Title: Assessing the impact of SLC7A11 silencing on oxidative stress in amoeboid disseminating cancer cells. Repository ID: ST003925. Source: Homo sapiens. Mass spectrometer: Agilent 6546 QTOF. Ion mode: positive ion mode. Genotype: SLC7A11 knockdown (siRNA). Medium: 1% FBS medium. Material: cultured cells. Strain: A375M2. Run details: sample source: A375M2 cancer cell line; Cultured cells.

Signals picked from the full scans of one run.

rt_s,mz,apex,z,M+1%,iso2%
608,144.065,7.6e3,-,-,-
608,251.101,6.8e3,-,-,-
608,493.039,5.0e3,-,-,-
609,779.881,1.9e4,-,-,-
609,952.958,1.2e4,-,-,-
609,142.158,8.9e3,-,-,-
609,952.176,5.4e3,1,95,-
609,819.246,4.9e3,-,-,-
609,1023.680,4.9e3,-,-,-
610,857.668,2.1e4,-,-,-
610,714.642,2.0e4,-,-,-
610,190.179,1.9e4,-,-,-
610,714.725,1.8e4,-,-,-
610,714.558,1.7e4,-,-,-
610,952.404,1.4e4,3,104,-
610,1071.454,1.4e4,2,65,-
610,1071.330,1.2e4,2,125,-
610,859.466,1.1e4,2,54,-
610,857.167,1.0e4,-,-,-
610,714.475,1.0e4,3,173,-
610,781.607,9.9e3,-,-,-
610,857.865,9.8e3,-,-,-
610,1224.799,8.7e3,-,-,-
610,859.365,8.4e3,2,113,-
610,1224.655,7.8e3,-,-,-
610,781.422,7.4e3,-,-,-
610,1071.593,7.2e3,-,-,-
610,779.240,7.1e3,-,-,-
610,781.876,6.9e3,-,-,-
610,1224.089,6.7e3,-,-,-
610,1074.450,6.6e3,-,-,-
610,1224.376,6.4e3,-,-,-
610,1224.528,6.4e3,-,-,-
610,716.633,6.1e3,-,-,-
610,1093.328,5.6e3,-,-,-
610,957.180,5.5e3,-,-,-
610,818.939,5.4e3,-,-,-
610,959.846,5.1e3,-,-,-
610,715.056,5.1e3,-,-,-
610,1224.232,5.0e3,-,-,-
610,874.864,4.8e3,2,87,-
610,909.933,4.7e3,-,-,-
611,779.790,2.3e4,-,-,-
611,857.567,2.3e4,-,-,-
611,952.517,2.2e4,-,-,-
611,857.264,2.0e4,2,83,-
611,779.333,1.6e4,-,-,-
611,952.852,1.5e4,-,-,-
611,859.565,1.3e4,-,-,-
611,859.665,1.1e4,-,-,-
611,714.976,1.1e4,-,-,-
611,406.277,1.0e4,-,-,-
611,952.293,9.0e3,3,219,-
611,955.069,8.6e3,-,-,-
611,781.515,8.5e3,-,-,-
611,781.697,8.4e3,-,-,-
611,861.658,8.2e3,1,38,-
611,875.058,7.5e3,-,-,-
611,996.398,7.4e3,-,-,-
611,857.878,7.4e3,-,-,-
611,780.064,7.2e3,-,-,-
611,857.065,7.2e3,1,57,-
611,781.787,7.2e3,-,-,-
611,857.969,7.1e3,-,-,-
611,955.399,6.6e3,-,-,-
611,957.288,6.5e3,3,106,-
611,874.962,6.5e3,-,-,-
611,1224.517,6.4e3,-,-,-
611,875.161,6.3e3,-,-,-
611,955.290,6.1e3,-,-,-
611,1224.945,6.1e3,-,-,-
611,715.064,6.1e3,-,-,-
611,780.155,5.8e3,-,-,-
611,860.065,5.6e3,-,-,-
611,1093.698,5.6e3,-,-,-
611,957.400,5.4e3,3,115,-
611,906.184,5.4e3,-,-,-
611,1093.446,5.1e3,-,-,-
611,1074.323,4.9e3,-,-,-
611,830.924,4.9e3,-,-,-
611,764.782,4.8e3,-,-,-
611,716.391,4.7e3,3,105,-
611,972.177,4.7e3,-,-,-
611,716.473,4.6e3,-,-,-
611,817.443,4.6e3,-,-,-
612,779.971,1.4e4,-,-,-
612,1071.578,1.3e4,-,-,-
612,766.775,1.2e4,-,-,-
612,766.698,1.1e4,-,-,-
612,954.962,1.1e4,-,-,-
612,906.095,1.0e4,-,-,-
612,766.852,1.0e4,-,-,-
612,830.743,9.5e3,-,-,-
612,830.419,8.6e3,3,108,-
612,766.622,8.3e3,-,-,-
612,712.006,8.1e3,-,-,-
612,781.964,7.2e3,-,-,-
612,1071.203,7.1e3,2,155,-
612,830.843,7.0e3,-,-,-
612,1245.254,6.8e3,-,-,-
612,954.849,6.7e3,3,137,-
612,1074.207,6.6e3,-,-,-
612,780.240,5.8e3,2,90,-
612,766.541,5.8e3,-,-,-
612,906.274,5.6e3,-,-,-
612,1093.566,5.1e3,-,-,-
612,819.042,5.0e3,-,-,-
612,1245.503,5.0e3,-,-,-
612,1245.116,4.9e3,-,-,-
612,1093.576,4.6e3,-,-,-
612,795.604,4.6e3,-,-,-
613,318.163,1.6e4,-,-,-
613,830.588,1.4e4,-,-,-
613,714.891,1.2e4,-,-,-
613,583.290,1.2e4,-,-,-
613,830.503,1.2e4,-,-,-
613,766.930,9.3e3,-,-,-
613,608.382,9.1e3,-,-,-
613,1107.001,8.0e3,-,-,-
613,1071.837,7.7e3,-,-,-
613,905.727,7.4e3,-,-,-
613,1107.107,6.8e3,-,-,-
613,996.700,6.8e3,-,-,-
613,859.767,6.7e3,-,-,-
613,957.513,6.2e3,-,-,-
613,905.829,6.0e3,-,-,-
613,905.925,5.3e3,-,-,-
613,712.221,5.3e3,-,-,-
613,781.432,5.2e3,-,-,-
613,767.085,5.0e3,-,-,-
613,875.265,4.8e3,-,-,-
613,1245.248,4.7e3,-,-,-
614,905.913,9.9e3,-,-,-
614,906.001,9.9e3,-,-,-
614,905.817,8.8e3,-,-,-
614,712.149,7.8e3,-,-,-
614,767.004,7.7e3,-,-,-
614,830.338,7.6e3,3,171,-
614,711.863,6.9e3,-,-,-
614,712.077,6.6e3,-,-,-
614,996.302,6.5e3,2,80,-
614,716.556,6.5e3,-,-,-
614,861.669,5.0e3,1,61,-
614,824.707,4.6e3,-,-,-
614,1107.332,4.5e3,-,-,-
615,857.272,9.7e3,-,-,-
615,372.151,9.4e3,-,-,-
615,791.065,6.6e3,-,-,-
615,1106.892,6.2e3,3,105,-
615,869.972,5.6e3,-,-,-
615,103.955,5.5e3,-,-,-
615,790.704,5.4e3,-,-,-
615,869.767,5.2e3,-,-,-
615,1245.121,5.1e3,-,-,-
615,790.885,5.0e3,-,-,-
615,1224.507,4.7e3,-,-,-
615,1107.120,4.6e3,3,102,-
616,996.501,8.3e3,-,-,-
616,264.046,7.6e3,-,-,-
616,996.608,6.8e3,-,-,-
616,830.518,6.2e3,-,-,-
616,905.905,5.9e3,-,-,-
616,952.419,5.3e3,-,-,-
616,966.408,5.1e3,3,117,-
616,966.523,5.0e3,-,-,-
616,697.357,4.9e3,-,-,-
616,870.076,4.6e3,-,-,-
617,471.057,9.5e3,-,-,-
617,229.153,8.3e3,-,-,-
617,301.111,7.7e3,-,-,-
617,127.086,6.3e3,-,-,-
617,966.637,6.3e3,-,-,-
617,113.070,5.2e3,-,-,-
617,841.007,5.2e3,-,-,-
617,791.161,5.0e3,-,-,-
617,572.857,4.6e3,-,-,-
617,869.870,4.5e3,-,-,-
618,118.946,7.7e3,-,-,-
618,952.525,6.4e3,-,-,-
618,776.317,5.8e3,-,-,-
618,112.112,5.5e3,-,-,-
618,840.927,5.2e3,-,-,-
618,725.230,4.5e3,-,-,-
619,214.927,1.7e4,-,-,-
619,790.796,5.3e3,-,-,-
619,371.990,4.7e3,-,-,-
620,269.111,1.1e4,-,-,-
620,258.880,8.5e3,-,-,-
620,176.979,6.2e3,-,-,-
620,846.696,4.9e3,-,-,-
620,780.753,4.9e3,-,-,-
621,340.177,2.2e4,2,29,-
621,713.418,1.4e4,1,46,-
621,158.080,1.1e4,-,-,-
621,652.407,1.1e4,-,-,-
621,223.093,7.4e3,-,-,-
621,627.315,7.2e3,-,-,-
621,943.056,6.3e3,-,-,-
621,1257.183,5.1e3,-,-,-
621,224.905,5.0e3,-,-,-
